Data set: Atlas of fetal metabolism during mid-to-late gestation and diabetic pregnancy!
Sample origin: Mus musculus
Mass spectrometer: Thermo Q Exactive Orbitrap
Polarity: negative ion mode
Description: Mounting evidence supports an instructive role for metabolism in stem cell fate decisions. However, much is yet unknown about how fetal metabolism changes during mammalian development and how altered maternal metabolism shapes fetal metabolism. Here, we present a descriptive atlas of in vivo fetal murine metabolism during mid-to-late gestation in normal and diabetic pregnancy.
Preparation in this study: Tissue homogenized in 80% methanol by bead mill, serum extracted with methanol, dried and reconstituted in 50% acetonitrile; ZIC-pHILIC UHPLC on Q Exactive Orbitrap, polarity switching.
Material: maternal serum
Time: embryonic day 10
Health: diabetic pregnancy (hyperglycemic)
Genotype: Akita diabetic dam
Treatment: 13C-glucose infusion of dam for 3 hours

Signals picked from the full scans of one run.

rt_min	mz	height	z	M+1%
10.24	182.9286	2.9e4	-	-
10.24	206.0451	2.6e4	-	-
10.24	250.0356	2.4e4	-	-
10.24	200.9848	2.1e4	-	-
10.24	96.9426	2.0e4	-	-
10.24	94.9543	2.0e4	-	-
10.24	169.0849	1.5e4	-	-
10.24	94.9758	1.1e4	-	-
10.30	411.0303	1.9e5	-	-
10.30	216.9171	1.7e5	-	-
10.30	365.1183	1.7e5	-	-
10.30	270.9242	1.2e5	-	-
10.30	166.9736	7.1e4	-	-
10.30	709.1113	6.5e4	-	-
10.30	272.9131	5.9e4	-	-
10.30	296.9202	3.7e4	-	-
10.30	116.0700	3.1e4	-	-
10.30	358.9538	2.1e4	-	-
10.35	194.9338	3.3e5	-	-
10.35	508.9971	1.4e5	-	-
10.35	96.9494	1.3e5	-	-
10.35	264.9414	1.2e5	-	-
10.35	162.9562	6.8e4	-	-
10.35	525.9290	5.5e4	-	-
10.35	628.9460	3.7e4	-	-
10.35	182.9780	3.6e4	-	-
10.35	426.9948	3.4e4	-	-
10.35	463.0850	3.3e4	-	-
10.35	294.8851	2.9e4	-	-
10.35	284.2663	2.8e4	-	-
10.35	186.1120	2.7e4	-	-
10.35	554.1205	2.7e4	-	-
10.35	306.9964	2.5e4	-	-
10.35	140.0700	2.1e4	-	-
10.35	94.9815	1.9e4	-	-
10.35	411.0182	1.6e4	-	-
10.35	236.8918	1.5e4	-	-
10.35	441.9594	1.3e4	-	-
10.41	174.9357	4.6e5	-	-
10.41	194.9158	2.7e5	-	-
10.41	96.9326	2.7e5	-	-
10.41	194.8525	2.6e5	-	-
10.41	138.9689	2.2e5	-	-
10.41	194.8985	2.2e5	-	-
10.41	96.9620	1.5e5	-	-
10.41	182.9905	9.9e4	-	-
10.41	194.9127	9.1e4	-	-
10.41	79.9552	7.5e4	-	-
10.41	96.9644	7.5e4	-	-
10.41	338.8526	6.0e4	-	-
10.41	96.9532	4.7e4	-	-
10.41	412.8518	3.8e4	-	-
10.41	606.9648	3.7e4	-	-
10.41	185.0255	3.5e4	-	-
10.41	157.0854	2.6e4	-	-
10.41	726.9140	2.4e4	-	-
10.41	175.9356	2.4e4	-	-
10.41	136.9509	2.3e4	-	-
10.41	330.8400	2.3e4	-	-
10.41	623.8986	2.3e4	-	-
10.41	254.2478	2.2e4	-	-
10.41	622.9314	2.1e4	-	-
10.41	158.1252	2.1e4	-	-
10.41	182.9995	1.9e4	-	-
10.41	256.8983	1.7e4	-	-
10.41	334.8682	1.7e4	-	-
10.41	199.0962	1.5e4	-	-
10.41	105.0362	1.5e4	-	-
10.41	445.9661	1.3e4	-	-
10.41	142.0856	1.2e4	-	-
10.41	125.0591	1.2e4	-	-
10.46	254.8929	2.9e5	-	-
10.46	176.9153	2.6e5	-	-
10.46	434.8228	2.5e5	-	-
10.46	97.9578	2.5e5	-	-
10.46	412.8409	2.1e5	-	-
10.46	218.9036	2.0e5	-	-
10.46	292.8936	2.0e5	-	-
10.46	307.0769	1.9e5	1	11
10.46	316.8709	1.8e5	-	-
10.46	330.8490	1.5e5	-	-
10.46	254.9025	1.2e5	-	-
10.46	503.9801	1.1e5	-	-
10.46	405.0436	1.0e5	-	-
10.46	183.9975	1.0e5	-	-
10.46	198.9175	7.7e4	-	-
10.46	236.8824	7.5e4	-	-
10.46	252.9135	7.3e4	-	-
10.46	198.9259	5.5e4	-	-
10.46	168.9620	5.0e4	-	-
10.46	131.0236	4.6e4	-	-
10.46	428.8157	4.3e4	-	-
10.46	436.8188	4.3e4	-	-
10.46	374.8412	4.1e4	-	-
10.46	217.9073	4.1e4	-	-
10.46	218.9115	3.9e4	-	-
10.46	256.8888	3.6e4	-	-
10.46	352.8694	3.5e4	-	-
10.46	196.9520	3.1e4	-	-
10.46	623.9296	3.1e4	-	-
